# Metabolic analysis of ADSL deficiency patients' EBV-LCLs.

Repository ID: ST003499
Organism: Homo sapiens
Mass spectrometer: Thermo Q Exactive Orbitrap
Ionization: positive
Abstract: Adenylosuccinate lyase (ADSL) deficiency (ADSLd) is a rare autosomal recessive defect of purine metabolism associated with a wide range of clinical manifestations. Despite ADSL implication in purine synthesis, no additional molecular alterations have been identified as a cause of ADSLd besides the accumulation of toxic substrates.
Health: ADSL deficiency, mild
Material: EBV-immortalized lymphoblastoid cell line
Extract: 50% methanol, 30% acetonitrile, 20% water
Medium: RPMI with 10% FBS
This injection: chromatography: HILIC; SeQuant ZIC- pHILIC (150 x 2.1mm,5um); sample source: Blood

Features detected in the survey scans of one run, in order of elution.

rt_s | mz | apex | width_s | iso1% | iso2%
17 | 212.087 | 8.6e4 | 9 | - | -
23 | 139.050 | 1.7e5 | 53 | - | -
26 | 167.082 | 1.2e5 | 22 | - | -
31 | 101.074 | 8.2e4 | 30 | - | -
35 | 233.915 | 2.0e5 | 67 | - | -
42 | 167.082 | 1.3e5 | 25 | - | -
44 | 98.984 | 2.7e5 | 14 | - | -
55 | 212.105 | 1.1e5 | 24 | - | -
59 | 98.984 | 2.5e5 | 10 | - | -
59 | 101.067 | 9.4e4 | 30 | - | -
60 | 167.082 | 1.2e5 | 9 | - | -
60 | 269.111 | 8.3e4 | 23 | - | -
61 | 235.913 | 2.0e5 | 67 | - | -
61 | 102.068 | 1.1e5 | 24 | - | -
64 | 229.141 | 1.3e5 | 15 | - | -
66 | 103.955 | 1.2e5 | 66 | - | -
69 | 98.984 | 2.5e5 | 10 | - | -
69 | 153.066 | 7.9e4 | 29 | - | -
70 | 212.106 | 1.2e5 | 11 | - | -
71 | 212.085 | 1.4e5 | 49 | - | -
71 | 342.202 | 1.2e5 | 6 | - | -
74 | 842.590 | 2.4e5 | 6 | - | -
74 | 887.563 | 2.1e5 | 8 | - | -
74 | 577.519 | 1.4e5 | 6 | - | -
74 | 834.528 | 1.4e5 | 8 | - | -
75 | 788.544 | 7.5e5 | 10 | 47 | -
75 | 762.530 | 6.9e5 | 8 | 36 | -
75 | 488.325 | 5.6e5 | 10 | - | -
75 | 812.543 | 4.7e5 | 9 | 54 | -
75 | 627.534 | 4.1e5 | 6 | - | -
75 | 576.377 | 3.2e5 | 8 | - | -
75 | 548.346 | 2.8e5 | 10 | - | -
75 | 620.404 | 2.5e5 | 8 | - | -
75 | 878.572 | 2.2e5 | 6 | - | -
75 | 592.372 | 2.1e5 | 10 | - | -
75 | 876.558 | 1.7e5 | 5 | - | -
76 | 663.453 | 8.6e5 | 9 | 65 | -
76 | 778.572 | 7.9e5 | 14 | - | -
76 | 460.294 | 7.6e5 | 8 | - | -
76 | 504.320 | 5.1e5 | 13 | - | -
76 | 532.352 | 5.0e5 | 8 | - | -
76 | 880.589 | 5.0e5 | 8 | 54 | -
76 | 826.630 | 3.5e5 | 11 | 51 | -
76 | 496.421 | 3.4e5 | 24 | 47 | -
76 | 444.299 | 3.0e5 | 11 | - | -
76 | 628.194 | 2.6e5 | 5 | - | -
76 | 539.523 | 2.5e5 | 8 | - | -
76 | 854.572 | 2.4e5 | 14 | - | -
76 | 664.430 | 2.3e5 | 5 | - | -
76 | 886.628 | 2.1e5 | 6 | - | -
76 | 866.660 | 1.9e5 | 10 | - | -
76 | 81.617 | 1.9e5 | 10 | - | -
76 | 540.447 | 1.8e5 | 10 | - | -
76 | 536.504 | 1.6e5 | 6 | - | -
78 | 860.615 | 8.4e5 | 13 | 62 | -
78 | 820.619 | 8.3e5 | 13 | 52 | -
78 | 536.165 | 7.7e5 | 11 | - | -
78 | 760.512 | 5.3e5 | 18 | - | -
78 | 740.522 | 5.3e5 | 19 | 62 | -
78 | 722.509 | 4.0e5 | 15 | 47 | -
78 | 831.572 | 3.2e5 | 9 | - | -
78 | 818.568 | 3.1e5 | 15 | - | -
78 | 782.456 | 3.0e5 | 8 | - | -
78 | 742.573 | 2.9e5 | 13 | 54 | -
78 | 700.572 | 2.8e5 | 11 | - | -
78 | 90.066 | 2.3e5 | 9 | - | -
78 | 884.615 | 1.6e5 | 5 | - | -
79 | 820.585 | 7.0e5 | 13 | 51 | -
79 | 606.351 | 6.8e5 | 9 | 51 | -
79 | 650.377 | 6.6e5 | 9 | 40 | -
79 | 858.600 | 5.6e5 | 14 | - | -
79 | 862.630 | 5.6e5 | 15 | 46 | -
79 | 742.537 | 5.3e5 | 16 | 61 | -
79 | 778.537 | 5.1e5 | 11 | 51 | -
79 | 702.540 | 5.1e5 | 5 | - | -
79 | 824.615 | 4.9e5 | 16 | 72 | -
79 | 738.431 | 4.4e5 | 8 | - | -
79 | 538.519 | 4.2e5 | 10 | - | -
79 | 764.558 | 3.8e5 | 10 | 56 | -
79 | 416.268 | 3.5e5 | 10 | - | -
79 | 712.526 | 3.5e5 | 10 | - | -
79 | 417.285 | 3.3e5 | 11 | - | -
79 | 403.233 | 3.1e5 | 8 | - | -
79 | 87.624 | 2.8e5 | 13 | - | -
79 | 463.131 | 2.6e5 | 5 | - | -
79 | 856.583 | 2.6e5 | 21 | 78 | -
79 | 824.650 | 2.5e5 | 6 | - | -
79 | 86.952 | 2.2e5 | 10 | - | -
79 | 688.524 | 2.2e5 | 8 | - | -
79 | 89.841 | 1.6e5 | 10 | - | -
79 | 86.950 | 1.5e5 | 11 | - | -
79 | 87.174 | 1.1e5 | 9 | - | -
80 | 87.400 | 8.9e5 | 15 | - | -
80 | 81.394 | 8.7e5 | 14 | - | -
80 | 692.557 | 8.6e5 | 18 | - | -
80 | 790.535 | 7.8e5 | 10 | 50 | -
80 | 84.619 | 7.1e5 | 16 | - | -
80 | 562.325 | 7.0e5 | 11 | 53 | -
80 | 822.598 | 7.0e5 | 14 | 51 | -
80 | 720.588 | 6.9e5 | 16 | 48 | -
80 | 81.393 | 6.5e5 | 15 | - | -
80 | 546.400 | 6.4e5 | 10 | - | -
80 | 664.527 | 6.3e5 | 14 | 35 | -
80 | 804.552 | 6.3e5 | 15 | - | -
80 | 190.050 | 6.0e5 | 18 | - | -
80 | 87.398 | 6.0e5 | 16 | - | -
80 | 772.620 | 5.9e5 | 14 | 55 | -
80 | 716.522 | 5.9e5 | 14 | 48 | -
80 | 322.186 | 5.1e5 | 15 | - | -
80 | 518.300 | 5.1e5 | 10 | 44 | -
80 | 694.403 | 4.8e5 | 9 | - | -
80 | 482.405 | 4.7e5 | 23 | - | -
80 | 537.166 | 4.6e5 | 13 | 51 | -
80 | 526.431 | 4.6e5 | 16 | - | -
80 | 620.437 | 4.4e5 | 9 | - | -
80 | 424.363 | 4.4e5 | 23 | - | -
80 | 84.285 | 4.3e5 | 16 | - | -
80 | 779.577 | 4.0e5 | 14 | 75 | -
80 | 614.484 | 3.7e5 | 6 | - | -
80 | 731.605 | 3.7e5 | 15 | - | -
80 | 634.452 | 3.6e5 | 11 | - | -
80 | 78.504 | 3.5e5 | 13 | - | -
80 | 81.506 | 3.5e5 | 14 | - | -
80 | 81.618 | 3.4e5 | 10 | - | -
80 | 87.509 | 3.4e5 | 14 | - | -
80 | 864.644 | 3.4e5 | 11 | - | -
80 | 684.203 | 3.2e5 | 13 | - | -
80 | 84.283 | 3.0e5 | 15 | - | -
80 | 89.842 | 3.0e5 | 11 | - | -
80 | 848.614 | 2.7e5 | 9 | - | -
80 | 690.507 | 2.7e5 | 11 | - | -
80 | 459.351 | 2.7e5 | 9 | - | -
80 | 474.273 | 2.7e5 | 13 | - | -
80 | 703.509 | 2.6e5 | 11 | - | -
80 | 87.176 | 2.5e5 | 9 | - | -
80 | 600.468 | 2.5e5 | 6 | - | -
80 | 78.502 | 2.5e5 | 13 | - | -
80 | 190.145 | 2.4e5 | 10 | - | -
80 | 736.526 | 1.9e5 | 9 | - | -
80 | 89.618 | 1.2e5 | 8 | - | -
80 | 82.952 | 1.1e5 | 8 | - | -
80 | 89.617 | 1.1e5 | 8 | - | -
80 | 82.950 | 1.1e5 | 6 | - | -
81 | 716.558 | 8.4e5 | 18 | 53 | -
81 | 692.522 | 7.7e5 | 15 | 38 | -
81 | 305.159 | 7.2e5 | 10 | - | -
81 | 502.374 | 7.0e5 | 13 | 31 | -
81 | 690.542 | 6.0e5 | 15 | 49 | -
81 | 327.141 | 5.9e5 | 9 | - | -
81 | 413.266 | 5.8e5 | 13 | - | -
81 | 98.984 | 5.0e5 | 49 | - | -
81 | 830.568 | 4.8e5 | 11 | - | -
81 | 389.112 | 4.5e5 | 8 | - | -
81 | 512.416 | 4.1e5 | 14 | - | -
81 | 129.018 | 4.0e5 | 9 | - | -
81 | 590.426 | 4.0e5 | 13 | - | -
81 | 87.511 | 3.9e5 | 15 | - | -
81 | 570.458 | 3.8e5 | 18 | - | -
81 | 422.326 | 3.7e5 | 21 | - | -
81 | 488.358 | 3.5e5 | 10 | - | -
81 | 554.176 | 3.2e5 | 10 | - | -
81 | 494.348 | 3.2e5 | 15 | - | -
81 | 556.442 | 3.1e5 | 11 | - | -
81 | 738.543 | 2.6e5 | 18 | - | -
81 | 678.477 | 2.2e5 | 10 | - | -
81 | 87.735 | 1.2e5 | 6 | - | -
83 | 728.522 | 7.0e5 | 15 | 48 | -
83 | 770.604 | 6.1e5 | 18 | 55 | -
83 | 476.323 | 5.2e5 | 13 | - | -
83 | 185.081 | 4.9e5 | 14 | - | -
83 | 532.385 | 4.8e5 | 14 | - | -
83 | 576.411 | 4.5e5 | 10 | - | -
83 | 480.157 | 3.8e5 | 10 | - | -
83 | 752.517 | 3.7e5 | 9 | - | -
83 | 702.505 | 2.9e5 | 9 | - | -
83 | 297.243 | 2.7e5 | 8 | - | -
84 | 392.265 | 9.1e5 | 14 | - | -
84 | 458.348 | 8.7e5 | 13 | - | -
84 | 414.321 | 6.5e5 | 13 | - | -
84 | 745.593 | 6.1e5 | 16 | - | -
84 | 464.285 | 6.0e5 | 14 | - | -
84 | 689.558 | 5.9e5 | 15 | - | -
84 | 816.639 | 5.9e5 | 18 | - | -
84 | 407.301 | 4.3e5 | 13 | - | -
84 | 693.561 | 3.7e5 | 15 | - | -
84 | 805.556 | 3.6e5 | 25 | - | -
84 | 444.332 | 3.0e5 | 13 | - | -
84 | 672.910 | 3.0e5 | 13 | - | -
84 | 400.306 | 2.5e5 | 9 | - | -
84 | 78.174 | 2.5e5 | 16 | - | -
84 | 81.504 | 2.4e5 | 13 | - | -
84 | 714.542 | 2.3e5 | 13 | - | -
84 | 406.280 | 1.9e5 | 9 | - | -
84 | 78.173 | 1.5e5 | 8 | - | -
85 | 277.128 | 5.5e5 | 8 | - | -
85 | 311.185 | 5.4e5 | 8 | - | -
85 | 606.871 | 4.9e5 | 10 | - | -
85 | 184.073 | 4.3e5 | 20 | - | -
85 | 380.337 | 4.0e5 | 21 | - | -
85 | 432.238 | 3.9e5 | 10 | - | -
85 | 219.174 | 3.9e5 | 308 | - | -
85 | 243.685 | 3.4e5 | 13 | - | -
85 | 370.295 | 3.4e5 | 16 | - | -
85 | 811.667 | 3.1e5 | 25 | - | -
85 | 708.490 | 2.8e5 | 10 | - | -
85 | 336.311 | 2.6e5 | 15 | - | -
85 | 803.632 | 2.4e5 | 15 | - | -
85 | 815.692 | 1.7e5 | 16 | - | -
86 | 387.181 | 7.0e5 | 13 | - | -
86 | 628.382 | 6.2e5 | 11 | - | -
86 | 255.159 | 5.0e5 | 9 | - | -
86 | 272.186 | 4.5e5 | 9 | - | -
86 | 358.222 | 4.0e5 | 10 | - | -
86 | 378.213 | 3.9e5 | 11 | - | -
86 | 195.138 | 3.9e5 | 15 | - | -
86 | 468.390 | 3.7e5 | 25 | - | -
86 | 784.490 | 3.7e5 | 10 | - | -
86 | 376.234 | 3.2e5 | 14 | - | -
86 | 323.185 | 2.7e5 | 9 | - | -
86 | 308.280 | 2.6e5 | 10 | - | -
88 | 318.191 | 8.3e5 | 11 | - | -
88 | 267.123 | 7.3e5 | 13 | - | -
88 | 584.356 | 6.9e5 | 13 | 53 | -
88 | 740.464 | 6.2e5 | 11 | - | -
88 | 540.331 | 6.1e5 | 16 | 55 | -
88 | 401.262 | 5.2e5 | 11 | - | -
88 | 672.409 | 4.4e5 | 15 | - | -
88 | 357.236 | 4.1e5 | 11 | - | -
88 | 392.228 | 3.8e5 | 9 | - | -
88 | 288.180 | 3.3e5 | 11 | - | -
88 | 316.176 | 3.2e5 | 14 | - | -
88 | 213.149 | 3.0e5 | 13 | - | -
88 | 379.751 | 2.9e5 | 6 | - | -
88 | 423.275 | 2.8e5 | 13 | - | -
88 | 99.044 | 2.6e5 | 8 | - | -
88 | 449.349 | 2.2e5 | 10 | - | -
88 | 330.191 | 2.1e5 | 8 | - | -
88 | 269.211 | 2.0e5 | 8 | - | -
88 | 332.170 | 1.9e5 | 8 | - | -
89 | 176.071 | 8.5e5 | 6 | - | -
89 | 562.344 | 8.3e5 | 10 | 60 | -
89 | 243.183 | 8.1e5 | 13 | - | -
89 | 334.186 | 6.1e5 | 13 | - | -
89 | 518.318 | 5.8e5 | 14 | - | -
89 | 606.371 | 5.6e5 | 14 | - | -
89 | 357.088 | 5.2e5 | 6 | - | -
89 | 192.138 | 5.1e5 | 9 | - | -
89 | 650.397 | 4.5e5 | 11 | 68 | -
89 | 332.207 | 4.2e5 | 10 | - | -
89 | 320.207 | 4.2e5 | 11 | - | -
89 | 209.154 | 4.0e5 | 15 | - | -
89 | 225.148 | 3.9e5 | 11 | - | -
89 | 474.291 | 3.8e5 | 10 | - | -
89 | 198.185 | 3.5e5 | 11 | - | -
89 | 181.122 | 3.5e5 | 15 | - | -
89 | 97.065 | 3.5e5 | 14 | - | -
89 | 244.154 | 3.4e5 | 14 | - | -
89 | 267.159 | 3.4e5 | 13 | - | -
89 | 438.298 | 3.3e5 | 9 | - | -
89 | 283.154 | 3.2e5 | 11 | - | -
89 | 306.191 | 3.1e5 | 10 | - | -
89 | 508.376 | 3.0e5 | 14 | - | -
89 | 253.180 | 3.0e5 | 25 | - | -
89 | 286.165 | 2.9e5 | 18 | - | -
89 | 239.164 | 2.8e5 | 11 | - | -
89 | 139.112 | 2.8e5 | 16 | - | -
89 | 158.154 | 2.6e5 | 52 | - | -
89 | 125.096 | 2.5e5 | 15 | - | -
89 | 107.086 | 2.4e5 | 14 | - | -
89 | 95.086 | 2.3e5 | 15 | - | -
89 | 183.138 | 2.2e5 | 15 | - | -
89 | 406.244 | 2.2e5 | 5 | - | -
89 | 118.065 | 2.2e5 | 20 | - | -
89 | 109.065 | 2.1e5 | 15 | - | -
89 | 374.218 | 1.6e5 | 8 | - | -
90 | 316.212 | 8.1e5 | 10 | - | -
90 | 211.133 | 5.6e5 | 11 | - | -
90 | 272.149 | 4.3e5 | 13 | - | -
90 | 482.324 | 3.9e5 | 10 | - | -
90 | 111.080 | 3.9e5 | 16 | - | -
90 | 628.884 | 3.5e5 | 13 | - | -
90 | 227.164 | 3.2e5 | 10 | - | -
90 | 207.138 | 3.0e5 | 8 | - | -
90 | 121.101 | 2.9e5 | 15 | - | -
90 | 399.358 | 2.9e5 | 6 | - | -
90 | 300.181 | 2.5e5 | 11 | - | -
90 | 123.117 | 2.5e5 | 11 | - | -
90 | 346.223 | 2.3e5 | 10 | - | -
90 | 209.117 | 2.3e5 | 19 | - | -
90 | 113.060 | 2.2e5 | 11 | - | -
90 | 304.212 | 2.1e5 | 10 | - | -
90 | 694.422 | 2.1e5 | 13 | 124 | -
90 | 151.112 | 2.0e5 | 6 | - | -
92 | 251.185 | 6.5e5 | 13 | - | -
92 | 434.339 | 5.5e5 | 11 | - | -
92 | 274.165 | 5.4e5 | 11 | - | -
92 | 224.186 | 4.8e5 | 8 | - | -
92 | 496.304 | 4.4e5 | 11 | 48 | -
92 | 466.329 | 4.1e5 | 13 | - | -
92 | 200.165 | 4.0e5 | 9 | - | -
92 | 260.149 | 3.6e5 | 15 | - | -
92 | 251.164 | 3.5e5 | 11 | - | -
92 | 192.102 | 3.4e5 | 10 | - | -
92 | 560.328 | 3.2e5 | 5 | - | -
92 | 214.180 | 3.1e5 | 6 | - | -
92 | 604.353 | 3.1e5 | 5 | - | -
92 | 101.060 | 3.1e5 | 16 | - | -
92 | 302.160 | 2.8e5 | 15 | - | -
92 | 137.096 | 2.8e5 | 16 | - | -
92 | 285.170 | 1.8e5 | 11 | - | -
93 | 336.202 | 5.8e5 | 11 | - | -
93 | 246.116 | 4.9e5 | 8 | - | -
93 | 262.165 | 4.8e5 | 8 | - | -
93 | 169.086 | 4.8e5 | 13 | - | -
93 | 480.345 | 4.3e5 | 11 | - | -
93 | 227.128 | 4.0e5 | 13 | - | -
93 | 266.173 | 3.4e5 | 6 | - | -
93 | 171.102 | 3.1e5 | 13 | - | -
93 | 276.144 | 2.9e5 | 9 | - | -
93 | 115.075 | 2.9e5 | 13 | - | -
93 | 185.117 | 2.9e5 | 15 | - | -
93 | 516.302 | 2.9e5 | 6 | - | -
93 | 241.143 | 2.8e5 | 15 | - | -
93 | 311.233 | 2.6e5 | 5 | - | -
93 | 400.342 | 2.5e5 | 8 | - | -
93 | 260.186 | 2.3e5 | 10 | - | -
93 | 193.122 | 2.3e5 | 13 | - | -
94 | 186.149 | 5.9e5 | 8 | - | -
94 | 278.160 | 5.0e5 | 9 | - | -
94 | 153.091 | 4.8e5 | 15 | - | -
94 | 324.202 | 4.3e5 | 5 | - | -
94 | 348.202 | 3.8e5 | 11 | - | -
94 | 472.276 | 3.4e5 | 6 | - | -
94 | 292.175 | 3.3e5 | 11 | - | -
94 | 239.128 | 3.0e5 | 15 | - | -
94 | 169.122 | 2.5e5 | 18 | - | -
94 | 179.107 | 2.4e5 | 15 | - | -
94 | 230.248 | 2.4e5 | 5 | - | -
94 | 165.091 | 2.3e5 | 14 | - | -
94 | 215.127 | 2.0e5 | 6 | - | -
94 | 123.092 | 1.8e5 | 11 | - | -
94 | 729.523 | 1.6e5 | 21 | - | -
95 | 183.102 | 8.7e5 | 10 | - | -
95 | 371.327 | 7.6e5 | 10 | - | -
95 | 327.201 | 7.5e5 | 6 | - | -
95 | 123.081 | 7.1e5 | 15 | - | -
95 | 155.107 | 5.8e5 | 8 | - | -
95 | 371.227 | 5.7e5 | 6 | - | -
95 | 180.102 | 5.7e5 | 13 | - | -
95 | 109.101 | 5.4e5 | 15 | - | -
95 | 212.165 | 4.6e5 | 5 | - | -
95 | 197.117 | 4.5e5 | 10 | - | -
95 | 347.254 | 4.3e5 | 6 | - | -
95 | 196.154 | 3.5e5 | 5 | - | -
95 | 141.091 | 3.5e5 | 16 | - | -
95 | 490.286 | 3.0e5 | 6 | - | -
95 | 225.112 | 2.4e5 | 8 | - | -
97 | 167.107 | 6.9e5 | 15 | - | -
97 | 446.260 | 5.6e5 | 5 | - | -
97 | 230.175 | 4.9e5 | 13 | - | -
97 | 304.175 | 4.0e5 | 13 | - | -
97 | 313.176 | 3.8e5 | 13 | - | -
97 | 164.074 | 3.5e5 | 5 | - | -
97 | 139.075 | 3.0e5 | 20 | - | -
97 | 156.138 | 2.6e5 | 8 | - | -
97 | 249.135 | 2.1e5 | 10 | - | -
97 | 258.134 | 1.7e5 | 16 | - | -
97 | 295.166 | 1.7e5 | 5 | - | -
97 | 288.144 | 1.6e5 | 10 | - | -
98 | 216.159 | 5.8e5 | 4 | - | -
98 | 122.096 | 4.8e5 | 21 | - | -
98 | 218.139 | 4.2e5 | 9 | - | -
98 | 234.134 | 3.9e5 | 58 | - | -
98 | 200.128 | 3.6e5 | 9 | - | -
98 | 219.113 | 3.5e5 | 10 | - | -
98 | 158.118 | 3.3e5 | 8 | - | -
98 | 256.166 | 3.1e5 | 10 | - | -
98 | 258.170 | 2.9e5 | 16 | - | -
98 | 201.112 | 2.4e5 | 6 | - | -
98 | 242.139 | 2.3e5 | 8 | - | -
98 | 199.133 | 1.9e5 | 5 | - | -
98 | 248.150 | 1.8e5 | 11 | - | -
99 | 231.124 | 8.2e5 | 15 | - | -
99 | 152.071 | 7.1e5 | 5 | - | -
99 | 229.155 | 7.1e5 | 4 | - | -
99 | 228.123 | 5.8e5 | 8 | - | -
99 | 225.135 | 4.7e5 | 8 | - | -
99 | 261.121 | 4.6e5 | 6 | - | -
99 | 209.102 | 4.4e5 | 4 | - | -
99 | 184.133 | 3.7e5 | 9 | - | -
99 | 142.123 | 3.6e5 | 4 | - | -
99 | 216.123 | 3.0e5 | 14 | - | -
99 | 246.134 | 3.0e5 | 8 | - | -
99 | 133.086 | 3.0e5 | 6 | - | -
99 | 206.140 | 2.8e5 | 5 | - | -
99 | 256.154 | 2.6e5 | 14 | - | -
99 | 214.107 | 2.5e5 | 8 | - | -
99 | 152.107 | 2.5e5 | 6 | - | -
99 | 198.113 | 2.5e5 | 14 | - | -
99 | 199.097 | 2.0e5 | 8 | - | -
